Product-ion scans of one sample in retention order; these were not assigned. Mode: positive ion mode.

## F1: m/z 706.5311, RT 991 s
184.0742: 100, 185.0777: 25, 186.0786: 12

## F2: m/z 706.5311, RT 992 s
184.0495: 100, 185.0144: 32, 186.0141: 12

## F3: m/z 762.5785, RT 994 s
184.0742: 100, 621.4931: 11, 579.4915: 9, 727.1054: 6, 401.7660: 6, 153.8495: 6, 215.9377: 6, 314.8611: 6, 266.2011: 5, 571.0053: 5

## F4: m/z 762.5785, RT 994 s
621.4974: 100, 184.0378: 18, 577.5526: 18, 703.5354: 14, 702.5811: 7, 744.7858: 6, 704.5115: 6, 622.2428: 6, 576.7104: 4, 745.6880: 3

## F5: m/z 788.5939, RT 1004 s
730.6241: 100, 603.5209: 64, 729.5702: 33, 184.0829: 25, 647.6204: 17, 728.6772: 13, 476.3137: 11, 770.7568: 10, 602.5145: 9, 771.7448: 9

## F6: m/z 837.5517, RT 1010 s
652.6183: 100, 752.6026: 45, 577.5508: 30, 651.5842: 13, 581.2336: 11, 778.7411: 7, 819.7032: 6, 755.7076: 4, 691.6161: 4, 739.6928: 3

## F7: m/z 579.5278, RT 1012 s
266.2262: 100, 265.2216: 88, 239.1906: 45, 240.1747: 44, 267.2467: 25, 322.2719: 24, 504.5201: 21, 247.1773: 19, 248.2242: 16, 505.4940: 16

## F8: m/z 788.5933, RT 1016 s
184.0741: 100, 172.8650: 6, 572.8970: 5, 519.2927: 5, 390.0979: 4, 530.3053: 4, 291.7332: 4, 152.9730: 4, 162.0782: 4, 518.5383: 4

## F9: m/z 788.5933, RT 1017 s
730.5717: 100, 603.5433: 46, 770.5981: 33, 184.0077: 32, 729.9481: 22, 647.7059: 12, 602.7274: 9, 728.7736: 8, 706.4985: 7, 589.6345: 4

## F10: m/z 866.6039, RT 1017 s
609.5739: 100, 258.1482: 57, 765.4124: 24, 808.6911: 16, 682.0280: 11, 621.5366: 11, 651.8559: 10, 387.4270: 9, 537.4045: 9, 806.4992: 9

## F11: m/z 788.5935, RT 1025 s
730.5552: 100, 603.5913: 92, 647.6377: 34, 184.0909: 22, 729.7515: 16, 728.7225: 5, 616.5403: 5, 732.4620: 4, 771.6439: 4, 770.6047: 4

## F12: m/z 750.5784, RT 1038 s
692.6413: 100, 609.6531: 58, 184.1528: 37, 565.5836: 36, 392.3306: 31, 691.6263: 30, 472.5103: 15, 440.4334: 15, 732.5529: 14, 494.4418: 11

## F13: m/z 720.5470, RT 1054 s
184.0740: 100, 185.0777: 25, 186.0785: 12, 720.5482: 11

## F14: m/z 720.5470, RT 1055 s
183.9949: 100, 185.0383: 26, 720.5513: 12, 186.0358: 11, 596.5815: 4, 702.5877: 3

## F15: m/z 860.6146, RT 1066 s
207.9990: 100, 653.5519: 18, 120.9665: 17, 675.5353: 17, 283.0198: 14, 264.2696: 6, 677.5471: 4, 110.0220: 4, 595.4711: 4, 801.5299: 4

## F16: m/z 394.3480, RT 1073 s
323.3029: 100, 322.3174: 51, 134.1062: 7, 326.2002: 4, 106.0693: 3, 223.2021: 2, 376.3973: 2, 385.4640: 2, 311.8860: 2, 106.9677: 2

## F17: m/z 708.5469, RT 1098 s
184.0743: 100, 185.0778: 27, 186.0786: 12, 184.0946: 2

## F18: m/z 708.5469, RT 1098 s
184.0300: 100, 185.0457: 30, 186.0298: 14

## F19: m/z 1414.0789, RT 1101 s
707.6063: 100, 706.5658: 65, 708.5803: 53, 721.6002: 13, 720.5521: 8, 722.6553: 8, 890.6310: 6, 1355.2034: 4, 891.7167: 3, 890.0092: 2

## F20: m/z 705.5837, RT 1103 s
184.0740: 100, 185.0776: 28, 186.0786: 11

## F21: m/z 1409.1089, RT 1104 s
889.5492: 100, 706.6185: 69, 703.5618: 58, 705.8598: 9, 720.5929: 9, 887.9196: 3, 685.6132: 3, 717.5435: 2, 890.2747: 2, 886.7000: 2

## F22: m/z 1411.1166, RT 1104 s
890.6670: 100, 707.6276: 71, 891.6556: 59, 704.6418: 53, 706.6434: 47, 889.6670: 45, 705.6463: 43, 708.6304: 41, 703.6597: 40, 889.0449: 10

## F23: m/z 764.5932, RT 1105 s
184.1131: 100, 623.4993: 46, 706.5773: 23, 524.1865: 9, 579.6086: 8, 746.6449: 8, 734.2547: 6, 735.1180: 3, 577.6482: 3, 480.4482: 3

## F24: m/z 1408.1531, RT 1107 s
704.5872: 100, 887.7100: 80, 703.6185: 63, 705.5759: 49, 888.6749: 48, 886.6555: 40, 718.7098: 10, 686.6459: 4, 717.7133: 4, 687.5662: 3

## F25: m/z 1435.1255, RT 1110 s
915.6630: 100, 916.6235: 92, 732.5325: 88, 733.5197: 78, 703.5590: 61, 704.5887: 50, 914.6470: 11, 746.6013: 10, 747.5222: 8, 702.7567: 7

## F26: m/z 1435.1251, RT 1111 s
915.5918: 100, 732.6010: 73, 703.6364: 49, 746.5966: 8, 702.8307: 5, 717.5649: 3, 731.5054: 2

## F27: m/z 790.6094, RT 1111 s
732.6484: 100, 649.6013: 60, 184.0488: 56, 605.7088: 49, 610.7666: 16, 262.3181: 8, 591.6968: 7, 628.6015: 7, 603.6008: 7, 604.6426: 5

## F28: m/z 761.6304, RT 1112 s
702.6656: 100, 184.1025: 79, 701.9156: 57, 576.6317: 44, 743.6711: 32, 185.1333: 31, 744.6180: 30, 620.1820: 22, 523.2615: 18, 578.6649: 14

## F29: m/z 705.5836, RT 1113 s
184.0741: 100, 185.0777: 29, 186.0787: 11, 184.0535: 2

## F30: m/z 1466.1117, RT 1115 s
733.5623: 100, 732.5793: 69, 734.5277: 55, 747.5818: 15, 746.5941: 9, 748.5850: 7, 1407.0992: 5, 916.6499: 5, 915.8358: 5, 917.6564: 3

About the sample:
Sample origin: Homo sapiens
MS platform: LTQ Orbitrap Velos
Study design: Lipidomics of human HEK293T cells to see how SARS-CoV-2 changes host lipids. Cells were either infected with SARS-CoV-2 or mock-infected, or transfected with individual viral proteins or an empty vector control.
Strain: HEK293T
Treatment: viral protein S plasmid
Material: cells
Time: 48 h
Study: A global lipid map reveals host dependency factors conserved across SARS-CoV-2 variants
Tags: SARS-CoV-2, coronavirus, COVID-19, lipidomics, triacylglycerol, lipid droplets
